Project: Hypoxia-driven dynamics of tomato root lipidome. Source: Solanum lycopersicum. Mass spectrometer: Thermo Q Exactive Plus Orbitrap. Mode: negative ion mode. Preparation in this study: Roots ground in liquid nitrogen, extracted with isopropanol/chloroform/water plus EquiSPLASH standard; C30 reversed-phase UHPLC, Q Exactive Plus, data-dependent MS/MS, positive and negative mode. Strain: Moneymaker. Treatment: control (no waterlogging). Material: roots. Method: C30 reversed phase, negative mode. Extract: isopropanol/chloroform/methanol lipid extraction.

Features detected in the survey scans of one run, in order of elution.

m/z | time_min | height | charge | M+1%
160.9172 | 20.70 | 2.1e5 | - | -
158.9812 | 20.70 | 6.3e4 | - | -
158.9681 | 20.71 | 6.5e4 | - | -
840.6022 | 20.71 | 5.4e5 | 1 | 64
113.9875 | 20.71 | 4.5e5 | - | -
160.9172 | 20.73 | 1.9e5 | - | -
680.6172 | 20.73 | 9.3e4 | 1 | 48
795.6160 | 20.74 | 4.1e5 | 1 | 25
113.9248 | 20.74 | 3.2e5 | - | -
100.9244 | 20.74 | 2.0e5 | - | -
239.0593 | 20.74 | 7.4e4 | - | -
113.0230 | 20.76 | 1.9e5 | - | -
158.9896 | 20.78 | 1.1e5 | - | -
112.9461 | 20.79 | 1.7e5 | - | -
900.6696 | 20.81 | 5.0e5 | 1 | 55
113.0228 | 20.82 | 2.1e5 | - | -
112.9807 | 20.82 | 1.6e5 | - | -
117.9349 | 20.85 | 4.6e5 | - | -
112.9803 | 20.90 | 1.2e5 | - | -
112.9445 | 20.90 | 1.3e5 | - | -
884.6850 | 20.90 | 1.0e5 | 1 | 70
881.6508 | 20.93 | 5.2e5 | 1 | 56
116.9197 | 20.96 | 3.9e5 | - | -
843.6353 | 20.96 | 1.1e5 | 1 | 61
113.9874 | 20.98 | 4.4e5 | - | -
113.0233 | 21.00 | 1.6e5 | - | -
855.6349 | 21.02 | 1.7e5 | 1 | 53
117.9349 | 21.03 | 4.6e5 | - | -
812.6169 | 21.04 | 3.3e5 | 1 | 56
117.9176 | 21.04 | 1.5e5 | - | -
112.9453 | 21.04 | 1.4e5 | - | -
121.0281 | 21.04 | 1.4e5 | - | -
698.6303 | 21.04 | 8.0e4 | 1 | 56
112.9800 | 21.06 | 1.5e5 | - | -
228.9053 | 21.07 | 1.3e5 | - | -
158.9895 | 21.07 | 1.0e5 | - | -
317.0056 | 21.09 | 6.5e4 | - | -
156.9799 | 21.11 | 4.4e5 | - | -
112.9807 | 21.11 | 1.4e5 | - | -
158.9677 | 21.11 | 6.2e4 | - | -
113.9874 | 21.12 | 5.1e5 | - | -
112.9894 | 21.12 | 8.9e4 | - | -
112.9462 | 21.12 | 1.3e5 | - | -
134.8936 | 21.14 | 1.9e5 | - | -
112.9804 | 21.15 | 1.6e5 | - | -
710.6302 | 21.17 | 2.0e5 | 1 | 39
112.9448 | 21.17 | 1.8e5 | - | -
113.0242 | 21.17 | 1.0e5 | - | -
571.5092 | 21.17 | 2.3e5 | - | -
778.6176 | 21.17 | 1.6e5 | 1 | 47
112.9807 | 21.17 | 1.5e5 | - | -
136.8903 | 21.17 | 8.1e4 | - | -
117.9176 | 21.21 | 2.3e5 | - | -
130.9276 | 21.21 | 1.5e5 | - | -
218.8773 | 21.21 | 1.1e5 | - | -
221.8782 | 21.21 | 9.4e4 | - | -
572.5125 | 21.21 | 8.8e4 | - | -
102.9304 | 21.21 | 7.0e4 | - | -
158.9680 | 21.21 | 6.7e4 | - | -
333.8557 | 21.21 | 6.7e4 | - | -
143.0701 | 21.21 | 6.6e4 | - | -
257.9083 | 21.21 | 6.4e4 | - | -
156.9799 | 21.22 | 5.0e5 | - | -
113.0228 | 21.22 | 2.1e5 | - | -
220.8768 | 21.22 | 1.8e5 | - | -
336.8554 | 21.22 | 9.2e4 | - | -
129.0543 | 21.22 | 8.0e4 | - | -
190.8874 | 21.22 | 7.9e4 | - | -
258.9005 | 21.24 | 3.8e5 | - | -
113.9248 | 21.24 | 3.4e5 | - | -
142.9277 | 21.24 | 3.2e5 | - | -
222.8776 | 21.24 | 2.7e5 | - | -
134.8933 | 21.24 | 2.7e5 | - | -
118.9227 | 21.24 | 2.5e5 | - | -
248.9601 | 21.24 | 2.4e5 | 1 | 9
114.9326 | 21.24 | 2.2e5 | - | -
219.8780 | 21.24 | 1.6e5 | - | -
271.0158 | 21.24 | 1.6e5 | 1 | 8
216.8789 | 21.24 | 1.4e5 | - | -
200.8580 | 21.24 | 1.4e5 | - | -
210.9157 | 21.24 | 1.0e5 | - | -
197.9623 | 21.24 | 1.0e5 | - | -
224.8797 | 21.24 | 9.8e4 | - | -
259.9005 | 21.24 | 7.6e4 | - | -
158.9812 | 21.24 | 6.9e4 | - | -
206.8825 | 21.24 | 6.4e4 | - | -
160.8915 | 21.24 | 6.4e4 | - | -
100.9244 | 21.26 | 1.8e5 | - | -
112.9459 | 21.26 | 1.6e5 | - | -
808.6282 | 21.26 | 1.6e5 | 1 | 61
146.9206 | 21.26 | 1.4e5 | - | -
294.9501 | 21.26 | 1.2e5 | - | -
854.6177 | 21.28 | 1.2e5 | 1 | 63
113.9248 | 21.29 | 2.8e5 | - | -
113.0233 | 21.29 | 2.0e5 | - | -
888.6696 | 21.29 | 8.6e4 | 1 | 62
157.0495 | 21.29 | 6.7e4 | - | -
158.9895 | 21.31 | 7.7e4 | - | -
113.9874 | 21.33 | 4.4e5 | - | -
116.9196 | 21.33 | 4.2e5 | - | -
112.9801 | 21.33 | 1.4e5 | - | -
113.0234 | 21.35 | 1.6e5 | - | -
843.6352 | 21.37 | 3.9e5 | 1 | 52
146.9222 | 21.37 | 9.9e4 | - | -
113.0237 | 21.40 | 1.4e5 | - | -
976.7370 | 21.40 | 1.3e5 | - | -
977.7405 | 21.42 | 7.8e4 | 1 | 38
113.0226 | 21.43 | 1.6e5 | - | -
740.6409 | 21.43 | 1.4e5 | 1 | 59
156.9799 | 21.46 | 3.6e5 | - | -
112.9450 | 21.48 | 1.5e5 | - | -
112.9801 | 21.49 | 1.6e5 | - | -
112.9804 | 21.51 | 1.6e5 | - | -
113.9874 | 21.52 | 5.5e5 | - | -
100.9244 | 21.52 | 2.0e5 | 1 | 9
113.9248 | 21.53 | 3.5e5 | - | -
142.9277 | 21.53 | 3.3e5 | - | -
114.9326 | 21.53 | 2.9e5 | - | -
118.9227 | 21.53 | 2.9e5 | - | -
160.9172 | 21.53 | 1.8e5 | - | -
112.9459 | 21.53 | 1.6e5 | - | -
916.7091 | 21.53 | 1.5e5 | - | -
158.9896 | 21.53 | 9.2e4 | - | -
156.9798 | 21.54 | 4.5e5 | - | -
101.9322 | 21.55 | 2.3e5 | 1 | 8
100.9244 | 21.55 | 2.0e5 | - | -
112.9873 | 21.55 | 1.5e5 | - | -
136.8903 | 21.55 | 1.2e5 | - | -
113.9874 | 21.56 | 5.3e5 | - | -
113.9248 | 21.56 | 3.6e5 | - | -
826.6124 | 21.56 | 2.3e5 | - | -
160.9172 | 21.56 | 2.3e5 | - | -
117.9176 | 21.56 | 2.2e5 | - | -
112.9448 | 21.56 | 1.7e5 | - | -
146.9206 | 21.56 | 1.4e5 | - | -
118.9254 | 21.56 | 1.3e5 | - | -
664.6225 | 21.56 | 1.2e5 | - | -
727.6204 | 21.56 | 1.1e5 | 1 | 55
118.9351 | 21.56 | 7.5e4 | - | -
917.7124 | 21.56 | 7.3e4 | - | -
113.0221 | 21.58 | 1.4e5 | - | -
810.5555 | 21.58 | 1.1e5 | 1 | 75
130.9276 | 21.59 | 1.6e5 | - | -
134.8933 | 21.60 | 3.8e5 | - | -
781.6272 | 21.60 | 8.0e4 | - | -
822.6138 | 21.61 | 6.4e4 | - | -
101.9226 | 21.61 | 6.8e4 | - | -
700.6013 | 21.61 | 6.3e4 | - | -
113.0230 | 21.62 | 2.0e5 | - | -
145.9255 | 21.64 | 7.6e4 | - | -
113.9874 | 21.65 | 5.1e5 | - | -
102.9304 | 21.65 | 6.4e4 | - | -
156.9799 | 21.67 | 4.9e5 | - | -
113.9248 | 21.67 | 3.8e5 | - | -
138.0183 | 21.67 | 1.5e5 | - | -
158.9895 | 21.67 | 9.6e4 | - | -
158.9812 | 21.67 | 7.2e4 | - | -
898.6537 | 21.69 | 2.7e5 | 1 | 55
112.9801 | 21.69 | 1.7e5 | - | -
113.0236 | 21.69 | 1.6e5 | - | -
103.0385 | 21.69 | 1.1e5 | - | -
131.0336 | 21.69 | 1.1e5 | - | -
261.9140 | 21.69 | 9.3e4 | - | -
869.6508 | 21.69 | 8.2e4 | 1 | 44
158.9674 | 21.69 | 7.4e4 | - | -
113.0223 | 21.73 | 1.5e5 | - | -
317.0056 | 21.73 | 6.5e4 | - | -
881.6508 | 21.74 | 2.7e5 | 1 | 50
433.3684 | 21.74 | 8.3e4 | - | -
158.9678 | 21.75 | 6.6e4 | - | -
294.9501 | 21.76 | 9.5e4 | 1 | 15
117.9176 | 21.77 | 2.2e5 | - | -
112.9802 | 21.77 | 1.7e5 | - | -
210.9157 | 21.78 | 9.0e4 | - | -
258.9006 | 21.78 | 3.3e5 | - | -
112.9455 | 21.78 | 1.7e5 | - | -
336.8554 | 21.78 | 7.2e4 | - | -
113.9875 | 21.79 | 5.3e5 | - | -
134.8933 | 21.79 | 2.8e5 | - | -
213.9100 | 21.79 | 1.7e5 | 1 | 12
271.0159 | 21.79 | 1.6e5 | - | -
200.8580 | 21.79 | 1.3e5 | - | -
134.9205 | 21.79 | 9.2e4 | - | -
259.9004 | 21.79 | 7.4e4 | - | -
158.9678 | 21.79 | 7.0e4 | - | -
112.9800 | 21.81 | 1.9e5 | - | -
884.6377 | 21.81 | 8.7e4 | 1 | 52
113.0234 | 21.82 | 2.0e5 | - | -
740.6412 | 21.82 | 1.3e5 | 1 | 45
800.6174 | 21.83 | 1.2e5 | - | -
809.6316 | 21.83 | 7.5e4 | - | -
854.6177 | 21.85 | 6.8e4 | 1 | 68
113.0231 | 21.86 | 2.1e5 | - | -
808.6282 | 21.86 | 1.8e5 | - | -
158.9897 | 21.86 | 9.0e4 | - | -
112.9802 | 21.91 | 2.0e5 | - | -
146.9222 | 21.91 | 1.2e5 | - | -
239.0592 | 21.91 | 6.5e4 | - | -
180.9722 | 21.92 | 8.8e4 | - | -
248.9601 | 21.93 | 3.0e5 | - | -
916.6916 | 21.93 | 1.9e5 | - | -
113.0220 | 21.94 | 1.4e5 | - | -
116.9195 | 21.95 | 4.0e5 | - | -
145.0494 | 21.96 | 2.4e5 | - | -
112.9454 | 21.96 | 1.9e5 | - | -
158.9897 | 21.96 | 9.7e4 | - | -
129.0179 | 21.96 | 8.3e4 | - | -
117.9349 | 21.96 | 3.1e5 | - | -
112.9882 | 21.96 | 2.1e5 | - | -
114.9884 | 22.00 | 1.3e5 | - | -
113.0232 | 22.01 | 2.1e5 | - | -
113.0221 | 22.02 | 1.5e5 | - | -
112.9803 | 22.04 | 1.9e5 | - | -
826.6319 | 22.06 | 7.2e4 | 1 | 66
117.9349 | 22.08 | 5.5e5 | - | -
117.9176 | 22.09 | 1.7e5 | - | -
100.9244 | 22.09 | 1.4e5 | - | -
113.0225 | 22.12 | 2.1e5 | - | -
113.9875 | 22.13 | 5.4e5 | - | -
895.6664 | 22.13 | 7.4e4 | 1 | 64
146.9264 | 22.16 | 8.4e4 | - | -
176.9122 | 22.16 | 6.7e4 | - | -
113.9875 | 22.17 | 5.6e5 | - | -
220.8768 | 22.17 | 2.0e5 | - | -
694.6352 | 22.17 | 1.8e5 | 1 | 49
216.8790 | 22.17 | 1.6e5 | - | -
160.9781 | 22.17 | 1.2e5 | - | -
134.9204 | 22.17 | 8.5e4 | - | -
930.7249 | 22.17 | 7.3e4 | 1 | 50
156.9799 | 22.18 | 5.5e5 | - | -
133.9222 | 22.18 | 4.0e5 | - | -
118.9228 | 22.18 | 3.1e5 | - | -
112.9804 | 22.18 | 1.9e5 | - | -
219.8780 | 22.18 | 1.8e5 | - | -
136.8903 | 22.18 | 1.3e5 | - | -
197.9623 | 22.18 | 1.2e5 | - | -
224.8797 | 22.18 | 1.2e5 | - | -
103.0385 | 22.18 | 1.2e5 | - | -
221.8782 | 22.18 | 1.2e5 | - | -
218.8773 | 22.18 | 1.1e5 | - | -
190.8874 | 22.18 | 1.0e5 | - | -
162.8923 | 22.18 | 9.3e4 | - | -
158.9676 | 22.18 | 7.3e4 | - | -
158.9808 | 22.18 | 6.6e4 | - | -
160.8915 | 22.18 | 6.3e4 | - | -
159.8927 | 22.18 | 6.2e4 | - | -
114.9326 | 22.19 | 3.0e5 | - | -
222.8776 | 22.19 | 2.9e5 | - | -
100.9244 | 22.19 | 2.0e5 | - | -
334.8545 | 22.19 | 7.6e4 | - | -
317.0056 | 22.19 | 7.3e4 | 1 | 23
115.9149 | 22.19 | 6.9e4 | - | -
160.9343 | 22.19 | 6.2e4 | - | -
101.9322 | 22.21 | 2.4e5 | 1 | 6
113.0229 | 22.21 | 1.8e5 | - | -
102.9304 | 22.21 | 6.8e4 | - | -
113.9248 | 22.23 | 4.2e5 | - | -
134.8933 | 22.23 | 3.3e5 | - | -
117.9176 | 22.23 | 2.6e5 | - | -
213.9100 | 22.23 | 2.1e5 | - | -
130.9276 | 22.23 | 1.7e5 | - | -
200.8581 | 22.23 | 1.7e5 | - | -
294.9501 | 22.23 | 1.3e5 | - | -
210.9157 | 22.23 | 1.0e5 | - | -
336.8555 | 22.23 | 9.1e4 | - | -
118.9351 | 22.23 | 9.0e4 | - | -
258.9006 | 22.24 | 4.6e5 | - | -
142.9277 | 22.24 | 3.7e5 | - | -
159.9777 | 22.24 | 3.6e5 | - | -
160.9172 | 22.24 | 2.7e5 | - | -
131.9143 | 22.24 | 1.8e5 | - | -
214.9086 | 22.24 | 6.7e4 | - | -
158.9812 | 22.24 | 6.7e4 | - | -
159.0402 | 22.24 | 6.3e4 | - | -
724.6460 | 22.25 | 4.5e5 | 1 | 49
160.9727 | 22.25 | 3.2e5 | - | -
838.6290 | 22.25 | 2.6e5 | 1 | 63
792.6333 | 22.25 | 1.9e5 | 1 | 49
112.9459 | 22.25 | 1.3e5 | - | -
259.9004 | 22.25 | 9.5e4 | - | -
228.9053 | 22.27 | 1.9e5 | - | -
117.9349 | 22.28 | 4.5e5 | - | -
113.0239 | 22.29 | 8.4e4 | - | -
113.0226 | 22.39 | 8.3e4 | - | -
131.0336 | 22.45 | 7.9e4 | - | -
113.9874 | 22.45 | 2.1e5 | - | -
883.6664 | 22.45 | 1.7e5 | 1 | 60
132.9221 | 22.46 | 3.5e5 | - | -
145.0493 | 22.48 | 2.0e5 | - | -
132.9221 | 22.50 | 4.7e5 | - | -
103.0385 | 22.50 | 9.9e4 | - | -
113.9874 | 22.51 | 2.5e5 | - | -
113.0231 | 22.51 | 1.1e5 | - | -
112.9801 | 22.52 | 9.1e4 | - | -
112.9447 | 22.55 | 9.9e4 | - | -
113.0225 | 22.56 | 1.4e5 | - | -
113.9247 | 22.58 | 1.6e5 | - | -
142.9277 | 22.58 | 1.3e5 | - | -
112.9460 | 22.59 | 1.2e5 | - | -
116.9195 | 22.60 | 5.6e5 | - | -
712.6459 | 22.60 | 2.7e5 | 1 | 53
780.6331 | 22.60 | 1.0e5 | 1 | 49
113.9874 | 22.62 | 4.9e5 | - | -
146.9222 | 22.62 | 9.8e4 | - | -
101.9226 | 22.64 | 6.7e4 | - | -
142.9277 | 22.65 | 3.0e5 | - | -
159.9777 | 22.67 | 3.6e5 | - | -
160.9727 | 22.67 | 3.0e5 | 1 | 5
112.9800 | 22.67 | 1.9e5 | - | -
137.0231 | 22.67 | 9.0e4 | - | -
433.3685 | 22.67 | 8.4e4 | - | -
158.9088 | 22.67 | 6.5e4 | - | -
113.9248 | 22.69 | 4.3e5 | - | -
112.9458 | 22.69 | 1.6e5 | - | -
158.9895 | 22.69 | 8.9e4 | - | -
134.8933 | 22.70 | 4.4e5 | - | -
160.8915 | 22.70 | 6.9e4 | - | -
113.9875 | 22.72 | 5.5e5 | - | -
792.6334 | 22.72 | 4.7e5 | 1 | 49
838.6230 | 22.72 | 3.0e5 | 1 | 62
112.9803 | 22.72 | 1.8e5 | - | -
112.9448 | 22.72 | 1.7e5 | - | -
103.0385 | 22.72 | 1.3e5 | - | -
871.6663 | 22.72 | 8.6e4 | 1 | 53
115.9149 | 22.72 | 6.6e4 | - | -
102.9304 | 22.73 | 7.4e4 | - | -
158.9811 | 22.74 | 7.0e4 | - | -
158.9896 | 22.78 | 8.6e4 | - | -
317.0056 | 22.78 | 7.5e4 | - | -
142.9277 | 22.79 | 3.8e5 | - | -
294.9501 | 22.79 | 1.1e5 | - | -
137.0343 | 22.79 | 6.4e4 | - | -
845.6509 | 22.79 | 6.3e4 | 1 | 49
158.9674 | 22.81 | 8.0e4 | - | -
115.9153 | 22.81 | 7.8e4 | - | -
333.8557 | 22.84 | 7.1e4 | - | -
258.9006 | 22.85 | 5.4e5 | - | -
134.8933 | 22.85 | 5.0e5 | - | -
113.9248 | 22.85 | 4.6e5 | - | -
133.9222 | 22.85 | 4.5e5 | 1 | 11
213.9100 | 22.85 | 2.5e5 | - | -
200.8581 | 22.85 | 2.4e5 | - | -
145.9300 | 22.85 | 1.8e5 | - | -
112.9803 | 22.85 | 1.8e5 | - | -
112.9461 | 22.85 | 1.4e5 | - | -
221.8782 | 22.85 | 1.3e5 | - | -
259.9005 | 22.85 | 1.3e5 | - | -
160.9781 | 22.85 | 1.2e5 | 1 | 13
134.9205 | 22.85 | 1.2e5 | - | -
113.0239 | 22.85 | 1.2e5 | - | -
336.8555 | 22.85 | 1.1e5 | 1 | 16
190.8874 | 22.85 | 9.5e4 | - | -
334.8545 | 22.85 | 8.3e4 | - | -
101.9226 | 22.85 | 7.1e4 | - | -
214.9086 | 22.85 | 7.1e4 | - | -
236.9297 | 22.85 | 6.6e4 | - | -
290.8656 | 22.85 | 6.4e4 | - | -
113.9874 | 22.86 | 4.8e5 | - | -
118.9228 | 22.86 | 4.2e5 | - | -
142.9277 | 22.86 | 4.1e5 | - | -
114.9326 | 22.86 | 3.3e5 | - | -
130.9276 | 22.86 | 2.1e5 | - | -
216.8789 | 22.86 | 1.8e5 | - | -
131.9143 | 22.86 | 1.8e5 | - | -
210.9157 | 22.86 | 1.3e5 | - | -
218.8773 | 22.86 | 1.2e5 | - | -
118.9351 | 22.86 | 1.1e5 | - | -
131.0336 | 22.86 | 1.1e5 | - | -
162.8923 | 22.86 | 1.1e5 | - | -
188.8870 | 22.86 | 6.6e4 | - | -
189.9202 | 22.88 | 3.5e5 | - | -
101.9322 | 22.88 | 2.8e5 | - | -
160.9172 | 22.88 | 2.7e5 | - | -
220.8769 | 22.88 | 2.2e5 | - | -
219.8780 | 22.88 | 2.1e5 | - | -
136.8903 | 22.88 | 1.5e5 | - | -
160.9899 | 22.88 | 6.9e4 | - | -
112.9446 | 22.89 | 1.4e5 | - | -
156.8937 | 22.89 | 7.1e4 | - | -
160.9343 | 22.89 | 6.7e4 | - | -
222.8776 | 22.89 | 3.1e5 | - | -
303.8983 | 22.89 | 7.8e4 | 1 | 28
145.0494 | 22.90 | 2.3e5 | - | -
224.8797 | 22.90 | 1.4e5 | - | -
256.9061 | 22.90 | 7.9e4 | - | -
184.8889 | 22.90 | 6.6e4 | - | -
199.8503 | 22.90 | 6.4e4 | - | -
159.8927 | 22.92 | 7.2e4 | - | -
113.9248 | 22.94 | 4.0e5 | - | -
180.9722 | 22.94 | 7.9e4 | - | -
113.9875 | 22.95 | 5.3e5 | - | -
134.8933 | 22.95 | 3.8e5 | - | -
113.0228 | 22.95 | 1.9e5 | - | -
112.9873 | 22.95 | 1.3e5 | - | -
822.6439 | 22.95 | 9.2e4 | 1 | 61
280.8981 | 22.95 | 7.6e4 | - | -
115.9593 | 22.95 | 6.6e4 | - | -
159.0386 | 22.95 | 6.6e4 | - | -
754.6564 | 22.96 | 1.6e5 | 1 | 68
928.7011 | 22.96 | 1.5e5 | - | -
